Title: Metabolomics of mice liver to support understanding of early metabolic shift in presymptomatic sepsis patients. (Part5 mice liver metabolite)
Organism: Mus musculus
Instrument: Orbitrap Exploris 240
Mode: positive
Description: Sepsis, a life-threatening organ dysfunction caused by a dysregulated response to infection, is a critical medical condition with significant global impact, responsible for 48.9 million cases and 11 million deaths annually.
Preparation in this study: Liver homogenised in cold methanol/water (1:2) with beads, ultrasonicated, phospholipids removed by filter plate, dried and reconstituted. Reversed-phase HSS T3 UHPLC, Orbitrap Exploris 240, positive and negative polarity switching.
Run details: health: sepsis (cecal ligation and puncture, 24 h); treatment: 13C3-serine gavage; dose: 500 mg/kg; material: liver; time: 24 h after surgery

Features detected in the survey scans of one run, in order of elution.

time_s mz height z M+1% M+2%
335 650.398 1.5e5 2 82 -
335 318.191 1.5e5 - - -
335 405.228 1.1e5 - - -
335 373.256 4.2e5 - - -
335 384.772 2.8e5 2 47 -
335 150.058 2.2e5 - - -
335 429.744 1.5e5 - - -
336 643.391 1.0e6 2 77 -
336 555.307 3.0e5 - - -
336 204.087 1.9e5 - - -
336 508.261 1.6e5 - - -
336 381.177 1.5e5 - - -
337 429.263 5.6e5 3 72 -
337 213.160 4.5e5 - - -
337 360.167 2.6e5 - - -
337 300.217 2.4e5 - - -
337 310.174 2.3e5 - - -
337 417.246 2.0e5 - - -
337 568.297 1.8e5 - - -
337 221.170 1.5e5 - - -
337 542.330 1.4e5 1 22 -
337 260.160 1.1e6 1 11 -
337 311.687 4.2e5 - - -
337 631.791 3.3e5 2 76 -
337 338.859 2.8e5 3 46 -
337 282.142 2.6e5 - - -
337 416.262 2.2e5 - - -
337 409.245 2.1e5 - - -
337 242.150 2.0e5 - - -
337 359.104 1.9e5 - - -
337 222.149 1.9e5 - - -
337 345.224 1.4e5 - - -
337 536.295 1.3e5 - - -
337 233.157 1.2e5 - - -
338 133.061 1.3e6 - - -
338 485.359 1.2e6 1 27 -
338 306.112 1.1e6 1 10 -
338 476.271 7.7e5 1 25 -
338 203.139 7.1e5 - - -
338 328.094 5.0e5 - - -
